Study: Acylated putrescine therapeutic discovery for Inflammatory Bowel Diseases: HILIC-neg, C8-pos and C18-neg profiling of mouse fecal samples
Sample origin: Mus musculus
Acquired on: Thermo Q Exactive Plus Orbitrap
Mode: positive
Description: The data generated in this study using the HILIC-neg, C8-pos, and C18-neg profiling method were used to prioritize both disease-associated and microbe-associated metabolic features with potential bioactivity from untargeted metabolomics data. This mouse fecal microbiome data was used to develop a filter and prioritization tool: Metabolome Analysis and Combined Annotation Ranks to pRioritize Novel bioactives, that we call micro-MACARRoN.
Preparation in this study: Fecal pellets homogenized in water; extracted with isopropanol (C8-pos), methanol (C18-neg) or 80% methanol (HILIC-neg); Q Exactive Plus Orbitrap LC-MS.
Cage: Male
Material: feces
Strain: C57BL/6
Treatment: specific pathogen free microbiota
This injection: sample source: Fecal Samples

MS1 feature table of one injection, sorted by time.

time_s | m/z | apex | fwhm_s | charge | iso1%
229 | 430.316 | 4.9e5 | 3 | - | -
229 | 306.182 | 4.7e5 | 3 | - | -
229 | 562.286 | 4.2e5 | 2 | 1 | 40
229 | 527.299 | 4.0e5 | 11 | - | -
229 | 352.285 | 3.5e5 | 4 | - | -
229 | 464.320 | 2.9e5 | 3 | - | -
229 | 281.211 | 2.6e5 | 7 | - | -
229 | 577.356 | 9.7e5 | 3 | 1 | 29
229 | 256.300 | 4.5e5 | 3 | - | -
229 | 405.300 | 3.4e5 | 4 | - | -
229 | 461.301 | 2.8e5 | 2 | - | -
230 | 837.549 | 1.6e6 | 5 | 1 | 48
230 | 371.258 | 1.1e6 | 10 | 1 | 26
230 | 363.300 | 9.1e5 | 3 | - | -
230 | 737.460 | 4.8e5 | 3 | 1 | 46
230 | 619.346 | 3.4e5 | 2 | - | -
230 | 815.566 | 2.8e5 | 5 | 1 | 47
230 | 454.316 | 2.8e5 | 4 | - | -
230 | 484.363 | 2.5e5 | 2 | - | -
230 | 717.386 | 2.5e5 | 2 | - | -
230 | 551.323 | 9.3e5 | 3 | 1 | 29
230 | 589.300 | 7.9e5 | 4 | 1 | 27
230 | 564.320 | 6.5e5 | 4 | 1 | 45
230 | 507.263 | 4.7e5 | 5 | - | -
230 | 313.216 | 3.9e5 | 3 | - | -
230 | 821.554 | 3.3e5 | 4 | - | -
230 | 301.285 | 3.0e5 | 6 | - | -
230 | 799.572 | 2.8e5 | 5 | - | -
230 | 855.560 | 2.7e5 | 6 | 1 | 69
230 | 858.537 | 2.6e5 | 2 | - | -
230 | 834.609 | 2.6e5 | 2 | - | -
230 | 493.247 | 5.8e5 | 5 | - | -
230 | 469.295 | 3.1e5 | 7 | - | -
230 | 705.483 | 2.8e5 | 3 | - | -
230 | 660.453 | 1.1e6 | 3 | 1 | 34
230 | 597.328 | 7.1e5 | 3 | - | -
230 | 447.251 | 6.8e5 | 4 | 1 | 39
230 | 861.546 | 3.9e5 | 2 | - | -
230 | 346.259 | 2.5e5 | 5 | - | -
231 | 603.317 | 5.2e5 | 4 | - | -
231 | 383.269 | 5.1e5 | 3 | 2 | 38
231 | 563.322 | 4.8e5 | 8 | - | -
231 | 643.402 | 3.4e5 | 3 | 2 | 80
231 | 748.505 | 3.3e5 | 3 | 1 | 58
231 | 625.299 | 3.2e5 | 2 | - | -
231 | 268.227 | 2.9e5 | 5 | - | -
231 | 432.368 | 2.9e5 | 3 | - | -
231 | 555.310 | 1.2e6 | 3 | 1 | 36
231 | 440.337 | 1.2e6 | 6 | 1 | 26
231 | 330.264 | 1.1e6 | 5 | 1 | 20
231 | 704.479 | 8.1e5 | 3 | - | -
231 | 836.556 | 3.3e5 | 2 | 2 | 91
231 | 468.332 | 3.2e5 | 5 | - | -
231 | 918.497 | 2.8e5 | 2 | - | -
231 | 561.235 | 2.6e5 | 3 | - | -
231 | 405.283 | 6.0e5 | 3 | 2 | 58
231 | 351.214 | 4.7e5 | 8 | - | -
231 | 847.547 | 4.2e5 | 2 | 2 | 125
231 | 901.535 | 3.2e5 | 2 | - | -
231 | 453.300 | 3.2e5 | 7 | - | -
231 | 1074.589 | 2.9e5 | 3 | 1 | 53
231 | 601.300 | 2.9e5 | 5 | - | -
231 | 223.169 | 2.9e5 | 28 | - | -
231 | 269.211 | 2.7e5 | 24 | - | -
232 | 272.222 | 1.1e6 | 3 | 1 | 19
232 | 427.295 | 6.2e5 | 3 | - | -
232 | 499.265 | 4.9e5 | 6 | 1 | 40
232 | 413.305 | 4.2e5 | 3 | - | -
232 | 489.321 | 3.9e5 | 11 | - | -
232 | 417.337 | 3.5e5 | 4 | - | -
232 | 347.306 | 2.9e5 | 2 | - | -
232 | 365.316 | 2.8e5 | 5 | - | -
232 | 254.211 | 1.4e6 | 3 | 1 | 19
232 | 332.290 | 7.1e5 | 3 | - | -
232 | 409.256 | 5.7e5 | 6 | - | -
232 | 448.342 | 4.1e5 | 3 | - | -
232 | 321.206 | 3.4e5 | 6 | - | -
232 | 449.309 | 2.9e5 | 3 | 2 | 43
232 | 290.269 | 2.8e5 | 3 | - | -
232 | 533.345 | 2.7e5 | 13 | - | -
232 | 385.342 | 1.1e6 | 3 | 1 | 25
232 | 367.210 | 3.2e5 | 5 | - | -
232 | 550.341 | 8.8e5 | 4 | - | -
232 | 498.325 | 6.3e5 | 2 | - | -
232 | 473.326 | 5.8e5 | 8 | - | -
232 | 412.306 | 4.4e5 | 4 | - | -
233 | 256.264 | 4.8e5 | 9 | - | -
233 | 239.162 | 7.4e5 | 4 | 1 | 16
233 | 455.315 | 6.4e5 | 7 | - | -
233 | 343.188 | 2.7e5 | 3 | - | -
233 | 327.078 | 1.1e6 | 5 | - | -
233 | 579.318 | 5.9e5 | 6 | 1 | 36
233 | 551.344 | 3.1e5 | 4 | - | -
233 | 452.373 | 2.7e5 | 4 | - | -
233 | 520.308 | 2.6e5 | 2 | 1 | 54
233 | 315.253 | 1.5e6 | 5 | 1 | 18
233 | 410.290 | 1.2e6 | 4 | 1 | 24
233 | 310.235 | 6.3e5 | 3 | 1 | 19
233 | 372.347 | 5.7e5 | 7 | 1 | 24
233 | 471.310 | 4.2e5 | 11 | - | -
234 | 513.319 | 1.5e6 | 6 | 1 | 34
234 | 261.221 | 3.2e5 | 6 | - | -
234 | 346.295 | 3.8e5 | 3 | - | -
234 | 501.319 | 3.0e5 | 5 | 1 | 49
234 | 635.398 | 3.0e5 | 5 | - | -
234 | 344.280 | 7.7e5 | 5 | - | -
234 | 272.258 | 5.1e5 | 8 | 1 | 19
234 | 425.337 | 4.5e5 | 4 | - | -
235 | 368.280 | 1.2e6 | 4 | 1 | 20
235 | 511.304 | 6.7e5 | 7 | 1 | 35
235 | 356.279 | 5.6e5 | 4 | - | -
235 | 403.295 | 5.6e5 | 5 | - | -
235 | 281.247 | 2.5e5 | 7 | - | -
235 | 251.164 | 5.0e5 | 4 | - | -
236 | 428.891 | 1.6e6 | 4 | - | -
236 | 674.469 | 1.4e6 | 4 | 1 | 38
236 | 718.495 | 8.7e5 | 3 | 1 | 39
236 | 456.864 | 4.0e5 | 4 | - | -
236 | 412.291 | 7.7e5 | 3 | 2 | 41
236 | 447.915 | 6.7e5 | 5 | - | -
236 | 390.278 | 6.4e5 | 3 | - | -
236 | 466.353 | 5.4e5 | 3 | 1 | 35
236 | 762.521 | 4.0e5 | 3 | - | -
236 | 269.173 | 3.5e5 | 7 | - | -
236 | 431.892 | 3.0e5 | 4 | - | -
236 | 434.304 | 8.1e5 | 3 | 2 | 39
236 | 409.175 | 3.8e5 | 3 | - | -
237 | 365.278 | 1.2e6 | 6 | 1 | 25
237 | 456.317 | 7.7e5 | 3 | 2 | 42
237 | 387.193 | 7.7e5 | 3 | 1 | 25
237 | 240.232 | 3.8e5 | 6 | - | -
237 | 478.330 | 3.2e5 | 3 | 2 | 59
237 | 483.308 | 1.2e6 | 5 | 1 | 30
237 | 452.870 | 1.1e6 | 5 | - | -
237 | 333.204 | 6.9e5 | 9 | 1 | 22
237 | 575.326 | 5.7e5 | 3 | 1 | 36
237 | 313.237 | 5.3e5 | 15 | - | -
237 | 311.221 | 4.6e5 | 20 | - | -
237 | 270.206 | 4.1e5 | 6 | - | -
237 | 445.918 | 3.5e5 | 4 | - | -
237 | 399.272 | 3.4e5 | 8 | - | -
237 | 443.317 | 2.8e5 | 13 | - | -
237 | 434.882 | 1.0e6 | 4 | - | -
237 | 454.867 | 9.0e5 | 4 | - | -
237 | 702.408 | 7.2e5 | 3 | 1 | 44
237 | 450.873 | 6.4e5 | 4 | - | -
237 | 449.912 | 6.0e5 | 4 | - | -
237 | 436.879 | 2.6e5 | 4 | - | -
238 | 286.274 | 3.5e5 | 6 | - | -
238 | 453.369 | 9.5e5 | 5 | 1 | 29
238 | 234.162 | 2.7e5 | 5 | - | -
238 | 257.175 | 2.7e5 | 6 | - | -
238 | 221.154 | 2.5e5 | 11 | - | -
238 | 343.154 | 3.4e5 | 6 | - | -
239 | 249.182 | 1.5e6 | 5 | 1 | 16
239 | 323.222 | 4.7e5 | 3 | 1 | 22
239 | 406.262 | 3.7e5 | 3 | - | -
239 | 387.358 | 3.4e5 | 3 | - | -
239 | 439.353 | 8.3e5 | 3 | 1 | 32
239 | 344.299 | 7.6e5 | 6 | - | -
239 | 361.235 | 3.1e5 | 3 | 1 | 24
239 | 400.306 | 2.6e5 | 10 | - | -
240 | 515.372 | 2.7e5 | 5 | 1 | 40
240 | 968.511 | 2.5e5 | 3 | 1 | 63
240 | 235.169 | 1.5e6 | 5 | 1 | 16
240 | 295.227 | 1.4e6 | 8 | 1 | 22
240 | 408.395 | 5.9e5 | 3 | 1 | 22
240 | 946.529 | 1.2e6 | 3 | 1 | 60
240 | 517.350 | 8.0e5 | 10 | 1 | 35
240 | 397.285 | 8.0e5 | 3 | - | -
240 | 327.253 | 6.6e5 | 5 | 1 | 21
240 | 358.295 | 3.4e5 | 6 | - | -
240 | 390.263 | 2.6e5 | 4 | - | -
240 | 330.264 | 1.2e6 | 6 | 1 | 22
240 | 419.299 | 9.9e5 | 3 | 2 | 49
240 | 732.511 | 9.5e5 | 3 | 1 | 40
241 | 291.195 | 5.9e5 | 5 | 1 | 20
241 | 412.306 | 4.9e5 | 6 | - | -
241 | 331.188 | 4.5e5 | 5 | 1 | 20
241 | 776.537 | 4.3e5 | 3 | 1 | 45
241 | 339.268 | 4.1e5 | 9 | 1 | 31
241 | 525.307 | 3.7e5 | 3 | 1 | 30
241 | 402.231 | 3.6e5 | 3 | - | -
241 | 388.772 | 2.8e5 | 4 | - | -
241 | 594.161 | 2.6e5 | 3 | - | -
241 | 441.312 | 9.6e5 | 3 | 2 | 53
241 | 392.315 | 9.2e5 | 7 | 1 | 24
241 | 388.342 | 9.0e5 | 10 | 1 | 26
241 | 367.246 | 8.6e5 | 7 | 1 | 21
241 | 238.144 | 6.7e5 | 4 | 1 | 19
241 | 397.787 | 3.4e5 | 4 | - | -
241 | 485.338 | 7.3e5 | 3 | 2 | 56
241 | 507.351 | 4.6e5 | 3 | 2 | 47
241 | 408.257 | 3.7e5 | 3 | - | -
241 | 463.325 | 9.1e5 | 4 | 2 | 61
241 | 364.284 | 2.8e5 | 9 | - | -
241 | 288.253 | 2.6e5 | 6 | - | -
242 | 440.277 | 3.6e5 | 3 | 1 | 30
242 | 346.331 | 3.1e5 | 6 | - | -
242 | 515.335 | 2.8e5 | 10 | - | -
